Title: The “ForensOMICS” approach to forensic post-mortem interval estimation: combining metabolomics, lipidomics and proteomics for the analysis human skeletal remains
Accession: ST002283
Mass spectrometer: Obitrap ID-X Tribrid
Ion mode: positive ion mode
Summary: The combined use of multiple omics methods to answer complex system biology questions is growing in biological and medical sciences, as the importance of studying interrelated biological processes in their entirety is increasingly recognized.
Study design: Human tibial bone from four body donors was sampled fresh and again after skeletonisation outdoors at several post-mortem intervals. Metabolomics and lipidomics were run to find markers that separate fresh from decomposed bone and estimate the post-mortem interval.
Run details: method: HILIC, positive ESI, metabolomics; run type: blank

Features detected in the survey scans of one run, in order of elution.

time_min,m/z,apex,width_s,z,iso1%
1.44,349.183,2.4e4,3,-,-
1.45,611.722,5.4e4,16,-,-
1.45,139.988,4.2e4,29,-,-
1.45,600.383,3.4e4,10,-,-
1.45,788.478,2.7e4,5,-,-
1.45,658.475,2.4e4,9,-,-
1.46,204.138,4.0e4,51,-,-
1.46,223.117,3.8e4,2,-,-
1.46,172.152,3.4e4,29,-,-
1.46,688.985,3.3e4,5,-,-
1.46,518.316,3.2e4,11,-,-
1.47,170.096,2.5e4,3,-,-
1.47,139.015,2.5e4,11,-,-
1.48,651.790,4.7e4,13,-,-
1.48,705.513,4.0e4,8,-,-
1.48,608.098,3.5e4,8,-,-
1.48,453.325,3.2e4,27,-,-
1.48,269.211,3.1e4,14,-,-
1.48,228.195,2.9e4,28,-,-
1.48,582.705,2.7e4,12,-,-
1.48,130.163,2.7e4,3,-,-
1.48,175.096,2.6e4,11,-,-
1.49,578.747,5.0e4,11,-,-
1.49,492.816,4.7e4,20,-,-
1.49,945.649,3.8e4,10,-,-
1.49,392.374,3.8e4,60,-,-
1.49,453.417,3.6e4,6,-,-
1.49,837.090,3.4e4,6,-,-
1.49,887.607,3.3e4,8,-,-
1.49,661.486,3.1e4,4,-,-
1.49,240.180,2.7e4,6,-,-
1.50,656.787,3.6e4,5,-,-
1.50,627.436,3.5e4,10,-,-
1.50,179.063,3.3e4,34,-,-
1.50,866.599,2.8e4,11,-,-
1.51,423.777,4.7e4,6,-,-
1.51,864.532,3.3e4,8,-,-
1.51,499.314,2.8e4,10,-,-
1.51,420.319,2.4e4,6,-,-
1.52,505.090,5.2e4,4,-,-
1.52,469.799,3.7e4,2,-,-
1.52,495.814,3.7e4,11,-,-
1.52,303.883,3.6e4,4,-,-
1.52,338.341,3.1e4,6,-,-
1.53,401.764,5.0e4,9,-,-
1.53,565.566,3.6e4,26,-,-
1.53,124.039,3.6e4,7,-,-
1.53,906.698,3.6e4,14,-,-
1.53,329.269,2.3e4,5,-,-
1.55,909.621,3.8e4,5,-,-
1.55,146.100,3.1e4,6,-,-
1.56,556.405,3.9e4,16,-,-
1.57,865.594,8.8e4,3,-,-
1.57,519.042,6.5e4,3,-,-
1.57,393.210,4.6e4,3,-,-
1.57,284.178,4.6e4,5,-,-
1.57,936.566,4.5e4,10,-,-
1.57,600.468,3.9e4,8,-,-
1.57,622.772,3.8e4,10,-,-
1.57,584.472,3.8e4,26,-,-
1.57,757.034,3.6e4,5,-,-
1.57,701.560,3.6e4,12,-,-
1.57,741.467,3.4e4,6,-,-
1.57,784.489,3.2e4,6,-,-
1.57,642.111,2.8e4,12,-,-
1.58,998.289,5.4e4,3,1,83
1.58,749.540,3.7e4,5,-,-
1.58,354.285,3.2e4,46,-,-
1.58,132.757,2.9e4,2,-,-
1.58,132.869,2.6e4,2,-,-
1.59,543.340,3.6e4,6,-,-
1.60,924.269,1.6e5,5,1,73
1.61,709.379,8.8e4,6,-,-
1.61,737.545,8.8e4,6,-,-
1.61,758.221,6.8e4,3,-,-
1.62,706.494,7.5e4,3,-,-
1.63,607.390,1.2e5,4,-,-
1.63,750.521,1.0e5,5,1,65
1.63,623.386,1.0e5,5,-,-
1.63,707.492,8.4e4,4,-,-
1.63,696.474,7.6e4,3,-,-
1.63,149.213,5.1e4,3,-,-
1.64,644.491,2.1e5,4,1,44
1.64,519.138,1.7e5,3,-,-
1.64,793.608,1.7e5,7,1,68
1.64,371.316,1.5e5,4,-,-
1.64,563.737,1.4e5,4,-,-
1.64,492.324,1.3e5,4,-,-
1.64,611.053,1.3e5,3,-,-
1.64,780.230,1.2e5,5,-,-
1.64,701.409,1.2e5,5,1,57
1.64,550.467,1.2e5,3,-,-
1.64,737.501,1.0e5,4,-,-
1.64,764.536,8.9e4,3,-,-
1.64,840.126,7.8e4,3,-,-
1.64,694.494,7.6e4,4,-,-
1.64,349.183,6.4e4,7,-,-
1.64,170.096,3.7e4,6,-,-
1.65,726.572,2.1e5,4,1,59
1.65,419.316,1.6e5,6,-,-
1.65,537.676,1.5e5,7,-,-
1.65,638.520,1.5e5,4,-,-
1.65,682.581,1.4e5,4,-,-
1.65,473.318,1.3e5,3,-,-
1.65,522.436,1.3e5,9,-,-
1.65,475.297,1.1e5,3,-,-
1.65,624.505,1.0e5,4,-,-
1.65,391.285,8.4e4,3,-,-
1.65,872.702,7.6e4,3,-,-
1.65,393.298,5.4e4,3,-,-
1.65,631.496,5.0e4,3,-,-
1.66,770.635,2.1e5,4,1,44
1.66,726.608,1.9e5,4,-,-
1.66,858.688,1.8e5,3,-,-
1.66,442.389,1.2e5,3,-,-
1.66,580.514,1.1e5,5,-,-
1.67,297.082,2.2e5,4,-,-
1.67,698.541,2.1e5,4,-,-
1.67,814.661,2.0e5,5,-,-
1.67,403.233,2.0e5,4,-,-
1.67,425.215,1.9e5,3,-,-
1.67,537.149,1.9e5,4,-,-
1.67,888.697,1.7e5,4,-,-
1.67,889.701,1.7e5,3,-,-
1.67,594.493,1.6e5,4,-,-
1.67,552.686,1.6e5,7,-,-
1.67,455.371,1.6e5,3,-,-
1.67,610.488,1.6e5,5,-,-
1.67,674.462,1.5e5,3,-,-
1.67,465.128,1.5e5,2,-,-
1.67,566.462,1.4e5,8,-,-
1.67,668.531,1.3e5,3,-,-
1.67,478.446,1.2e5,4,-,-
1.67,536.488,1.2e5,3,-,-
1.67,580.477,1.2e5,4,-,-
1.67,695.547,1.2e5,2,-,-
1.67,536.452,1.0e5,4,-,-
1.67,492.426,9.6e4,2,-,-
1.67,519.405,9.4e4,4,-,-
1.67,932.724,8.8e4,4,-,-
1.67,577.446,8.6e4,3,-,-
1.67,469.360,8.5e4,2,-,-
1.67,537.535,5.8e4,3,-,-
1.68,389.363,2.0e5,4,-,-
1.68,477.414,1.4e5,3,-,-
1.68,595.136,1.2e5,3,-,-
1.68,480.157,8.2e4,2,-,-
1.69,149.023,2.1e5,7,-,-
1.69,521.117,1.7e5,4,-,-
1.69,504.382,1.6e5,3,-,-
1.69,753.471,1.3e5,7,-,-
1.69,780.191,1.2e5,3,-,-
1.69,279.159,1.1e5,6,-,-
1.70,369.125,2.1e5,4,-,-
1.70,875.648,1.9e5,2,-,-
1.70,270.279,1.7e5,4,-,-
1.70,491.430,1.7e5,5,-,-
1.70,579.105,1.4e5,4,-,-
1.70,596.712,1.2e5,4,-,-
1.70,818.452,1.1e5,2,-,-
1.70,782.190,1.1e5,2,-,-
1.70,429.089,9.8e4,4,-,-
1.70,669.157,8.3e4,4,-,-
1.70,923.637,7.6e4,6,-,-
1.70,456.371,6.7e4,3,-,-
1.70,463.399,2.1e5,4,-,-
1.70,918.670,2.1e5,5,1,78
1.70,874.644,2.1e5,5,-,-
1.70,471.366,1.6e5,3,-,-
1.70,505.087,1.5e5,4,-,-
1.70,244.190,1.2e5,4,-,-
1.70,449.384,1.2e5,2,-,-
1.70,874.683,1.2e5,3,-,-
1.70,422.348,9.2e4,6,-,-
1.70,397.329,8.3e4,3,-,-
1.71,133.101,2.0e5,4,-,-
1.71,802.623,1.9e5,5,-,-
1.71,447.099,1.9e5,5,-,-
1.71,315.122,1.8e5,4,-,-
1.71,642.514,1.8e5,4,-,-
1.71,707.173,1.7e5,2,-,-
1.71,351.180,1.6e5,2,-,-
1.71,417.202,1.5e5,4,-,-
1.71,753.972,1.3e5,7,-,-
1.71,709.946,1.3e5,5,-,-
1.71,846.650,1.1e5,3,-,-
1.71,993.746,1.1e5,7,-,-
1.71,740.464,9.1e4,5,-,-
1.71,554.425,8.9e4,3,-,-
1.71,553.020,7.4e4,10,-,-
1.72,404.207,1.6e5,4,-,-
1.72,323.211,1.5e5,3,-,-
1.72,209.153,1.3e5,4,-,-
1.72,331.002,1.0e5,6,-,-
1.73,399.309,1.9e5,2,-,-
1.73,732.448,1.7e5,4,1,63
1.73,539.049,1.6e5,5,-,-
1.73,228.232,1.4e5,3,-,-
1.73,289.273,1.3e5,4,-,-
1.73,466.374,1.2e5,6,-,-
